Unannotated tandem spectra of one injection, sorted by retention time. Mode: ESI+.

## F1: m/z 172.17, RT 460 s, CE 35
dominant: [130.835]
minor: [151.083,154.012,155.090]
trace: [144.067,148.824]

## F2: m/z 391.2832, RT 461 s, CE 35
dominant: [148.965,279.901]
major: [150.080,167.074]
minor: [167.946,251.310,259.929,261.821,278.904,343.958,349.905,385.889]
trace: [260.802,277.137,307.982,336.125,349.114]

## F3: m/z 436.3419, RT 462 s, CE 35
dominant: [391.144]
minor: [389.867,412.126,428.065]
trace: [149.132,374.983]

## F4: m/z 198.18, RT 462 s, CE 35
dominant: [82.930,96.994,156.910,179.981]
major: [68.976,80.916,94.974,100.076,107.063,121.023,135.080,163.029]
minor: [86.076,92.957,123.008,125.137,127.989,169.988]

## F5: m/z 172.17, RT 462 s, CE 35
dominant: [130.938]
major: [143.945]
minor: [87.074,135.993,149.012,156.894]

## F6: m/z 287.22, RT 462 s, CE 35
dominant: [230.114,269.220]
major: [160.922,174.829,177.032,192.901,225.045,232.933,244.119,245.808,259.025]
minor: [154.922,188.818,216.869,219.051,220.917]

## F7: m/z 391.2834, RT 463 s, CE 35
dominant: [148.913,278.935]
major: [150.042,166.861,279.807]
minor: [167.975,261.724,346.156,347.197,351.339]
trace: [348.252,370.012,374.200]

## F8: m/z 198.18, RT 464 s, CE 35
dominant: [82.883,156.978,180.035]
major: [66.982,68.891,106.936]
minor: [71.915,78.904,101.912,113.961,121.046,128.131,133.963,152.117,154.189,167.840]

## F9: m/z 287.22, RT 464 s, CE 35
dominant: [256.086]
major: [225.176,269.046]
minor: [211.116]

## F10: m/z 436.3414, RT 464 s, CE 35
dominant: [391.107]
minor: [417.779]
trace: [122.964,148.932,195.100,260.132,359.848,426.811]

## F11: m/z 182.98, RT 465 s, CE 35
dominant: [141.851]
trace: [165.011]

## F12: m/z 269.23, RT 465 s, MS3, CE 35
dominant: [213.171]
major: [212.422]
minor: [184.175,252.162]
trace: [121.003,175.590]

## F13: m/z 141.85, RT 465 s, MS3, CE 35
dominant: [97.872]
minor: [113.941]
trace: [115.761]

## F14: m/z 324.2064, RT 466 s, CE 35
dominant: [269.225]
major: [268.234]
minor: [288.780]
trace: [184.040,213.233,240.985,253.097,271.295,304.821]

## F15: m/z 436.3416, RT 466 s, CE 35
dominant: [390.998]
minor: [417.731]

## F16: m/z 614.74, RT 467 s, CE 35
dominant: [428.359,486.423,566.456,576.723]
major: [611.322]

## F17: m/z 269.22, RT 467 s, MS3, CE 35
dominant: [213.102]
major: [212.025]
minor: [253.234]
trace: [122.007,130.013,167.173]

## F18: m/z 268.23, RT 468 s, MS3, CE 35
dominant: [212.092]
major: [213.147]
minor: [252.057]
trace: [157.166,185.103]

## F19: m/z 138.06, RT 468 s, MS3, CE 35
dominant: [110.052]
major: [97.247]

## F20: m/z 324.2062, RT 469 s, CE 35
dominant: [269.244]
minor: [268.189,288.961]
trace: [183.144,213.153,241.303,270.998,307.174]

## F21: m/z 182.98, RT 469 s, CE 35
dominant: [141.888]
trace: [136.903,159.862]

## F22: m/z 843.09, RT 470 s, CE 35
dominant: [806.561]

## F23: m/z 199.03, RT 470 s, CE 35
dominant: [157.884]
major: [178.200]
minor: [82.958,100.078,111.069,128.164,163.081,181.194,186.850]
trace: [68.976,80.882,121.110,123.089,125.126,130.152,139.108,141.010,152.875]

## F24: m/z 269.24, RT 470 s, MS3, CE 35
dominant: [212.083,213.057]
trace: [185.047,210.866,227.054]

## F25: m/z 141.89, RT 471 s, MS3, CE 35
dominant: [97.868]

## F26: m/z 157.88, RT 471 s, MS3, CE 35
dominant: [116.985]
minor: [106.944,114.064]

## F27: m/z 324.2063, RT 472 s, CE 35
dominant: [268.142]
trace: [212.145]

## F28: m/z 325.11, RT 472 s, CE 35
dominant: [269.189]
major: [268.123]
minor: [288.788]
trace: [213.195,260.846,307.292]

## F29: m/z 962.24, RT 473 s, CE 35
dominant: [954.003]

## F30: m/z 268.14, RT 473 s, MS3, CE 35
dominant: [212.122]
minor: [252.206]

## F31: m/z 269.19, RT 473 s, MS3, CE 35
dominant: [213.185]
major: [212.106]
minor: [253.121]
trace: [130.792,241.294,252.179]

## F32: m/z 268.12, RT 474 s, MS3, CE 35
dominant: [211.955]
minor: [184.411]
trace: [120.127,166.012]

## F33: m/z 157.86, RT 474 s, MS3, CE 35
dominant: [116.965]
minor: [106.878]

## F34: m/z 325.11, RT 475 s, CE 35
dominant: [268.171,269.224]
minor: [212.221,270.975,288.902]
trace: [213.234,222.844,234.996,241.217,252.969,295.122,307.142]

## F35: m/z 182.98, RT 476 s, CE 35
dominant: [141.939]
trace: [164.932]

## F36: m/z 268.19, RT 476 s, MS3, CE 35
dominant: [212.136]
trace: [183.905,252.204]

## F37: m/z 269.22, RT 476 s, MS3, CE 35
dominant: [212.260,213.199]
minor: [253.295]
trace: [184.760]

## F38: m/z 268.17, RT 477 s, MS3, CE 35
dominant: [212.085]
minor: [252.134]
trace: [83.173,184.004,213.019]

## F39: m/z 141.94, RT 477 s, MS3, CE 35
dominant: [97.868]
trace: [113.828]

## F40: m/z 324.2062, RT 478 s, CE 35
dominant: [268.192]
trace: [212.047]

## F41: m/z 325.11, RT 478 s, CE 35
dominant: [268.223,269.168]
minor: [270.993,307.110]
trace: [163.016,279.973,289.248,309.377,316.275]

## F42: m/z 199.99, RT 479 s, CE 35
dominant: [158.914]
trace: [157.571,176.898,181.721]

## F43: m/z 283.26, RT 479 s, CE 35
dominant: [242.108,247.258,252.742,265.319]
major: [109.004,114.883,148.959,195.040,239.204]

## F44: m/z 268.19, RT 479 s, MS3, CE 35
dominant: [212.044]
trace: [165.925,252.098]

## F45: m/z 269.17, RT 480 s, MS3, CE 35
dominant: [213.136]
major: [212.038]
minor: [253.163]
trace: [166.135,183.997,197.186,252.064]

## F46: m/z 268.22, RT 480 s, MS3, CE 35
dominant: [212.136]
minor: [213.051]
trace: [119.952,183.202,234.884]

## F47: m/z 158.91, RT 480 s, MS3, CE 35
dominant: [96.875]
major: [114.906]
trace: [112.790,117.944,128.785]

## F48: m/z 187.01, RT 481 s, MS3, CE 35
dominant: [145.359]
major: [114.947,142.756]
minor: [146.016]

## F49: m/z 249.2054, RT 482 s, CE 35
dominant: [172.927]
major: [115.040]
minor: [174.928,230.992]
trace: [101.120,123.161,132.875,134.916,168.999,185.106,192.904,203.023,220.929,226.118]

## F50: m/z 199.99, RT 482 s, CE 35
dominant: [158.942]
trace: [98.124,163.966,176.830,181.974,191.128]

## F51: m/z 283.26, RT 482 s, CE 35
dominant: [247.176,265.262]
minor: [85.024,142.878,162.905,165.120,224.866,241.749,263.058]
trace: [91.043,184.989,239.290]

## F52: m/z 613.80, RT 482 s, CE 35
dominant: [362.608,572.779]
major: [574.023]

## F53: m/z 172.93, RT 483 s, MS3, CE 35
dominant: [58.817,117.035]
major: [116.378]

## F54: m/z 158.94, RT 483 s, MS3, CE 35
dominant: [96.850]
major: [114.760]
trace: [112.627,117.774,128.976,136.136]

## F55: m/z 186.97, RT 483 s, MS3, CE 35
dominant: [145.827]
major: [114.745,124.671]
minor: [142.760,163.978]

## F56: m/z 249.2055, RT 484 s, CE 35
dominant: [172.909]
major: [114.902]
minor: [116.887,174.967,231.029]
trace: [193.015,202.989,217.199,220.972,225.889]

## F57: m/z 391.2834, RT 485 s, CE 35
dominant: [150.120,166.893,280.005]
major: [121.016,149.049,334.898,375.108]
minor: [333.222]

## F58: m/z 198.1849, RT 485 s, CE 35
dominant: [83.001,94.899,180.211]
major: [81.055,92.949,99.860,107.073,110.891,123.042,156.929,181.110]
minor: [84.877,91.022,110.079,124.010,154.995,162.873,176.219]

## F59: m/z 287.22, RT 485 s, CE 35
dominant: [231.363,267.094]
major: [251.267,269.756]

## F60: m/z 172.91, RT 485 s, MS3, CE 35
dominant: [58.864,116.870]
major: [115.127]

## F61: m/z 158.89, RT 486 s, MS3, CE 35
dominant: [96.868]
major: [114.913]
trace: [107.037,140.773]

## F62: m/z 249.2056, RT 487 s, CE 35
dominant: [172.976]
major: [174.805,193.194]
minor: [116.920,221.109,231.059,231.885]
trace: [101.072,176.962,190.838,204.916,208.080]

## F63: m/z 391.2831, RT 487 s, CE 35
dominant: [148.925,166.859,279.889,331.975]
major: [168.105,333.045,375.147]
minor: [261.714,278.841,356.229]

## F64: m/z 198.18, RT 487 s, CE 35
dominant: [82.936,92.901,96.885,121.039,179.923]
major: [66.886,68.916,70.017,73.935,85.938,99.921,113.868,124.014,128.012,134.838,139.168]
minor: [107.064,169.132]

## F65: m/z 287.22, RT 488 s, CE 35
dominant: [225.049,245.142,263.311]
major: [227.054,231.093]

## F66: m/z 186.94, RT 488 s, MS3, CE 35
dominant: [114.843,145.977]
major: [96.899,136.030,142.881]

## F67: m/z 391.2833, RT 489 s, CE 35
dominant: [148.926,149.964,280.120]
major: [260.143,279.001,280.772]
minor: [351.147]

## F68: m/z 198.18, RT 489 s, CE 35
dominant: [97.034,121.051,156.984]
major: [80.973,85.888,105.072,107.035,124.997,127.951]
minor: [69.060,101.937,109.994,139.006,141.146,141.967,156.070,163.036,167.999]

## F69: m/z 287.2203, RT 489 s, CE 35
dominant: [199.180,223.014,245.977,246.810,259.235,269.232]
major: [134.919,190.878,225.183,241.030]
minor: [189.041]

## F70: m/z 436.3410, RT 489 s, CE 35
dominant: [391.063]
minor: [148.914]
trace: [260.835,263.933,279.018,372.074,395.294]

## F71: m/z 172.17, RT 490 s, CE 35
dominant: [130.858]
minor: [97.854,144.888,153.803,158.122]
trace: [125.886]

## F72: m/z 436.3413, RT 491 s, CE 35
dominant: [390.987]
minor: [428.124]
trace: [395.390]

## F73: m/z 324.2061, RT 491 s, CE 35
dominant: [269.240]
major: [268.165]
minor: [288.716]
trace: [212.212,219.074,252.894,260.725,270.859,307.176]

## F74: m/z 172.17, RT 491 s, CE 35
dominant: [130.886]
minor: [125.942,144.054,154.104]
trace: [72.022]

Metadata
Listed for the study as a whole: food metagenome, blank sample
Mass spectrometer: LTQ-FT (Thermo Fisher Scientific)
Sample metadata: organism: food metagenome; food: Liquid milk
Dataset: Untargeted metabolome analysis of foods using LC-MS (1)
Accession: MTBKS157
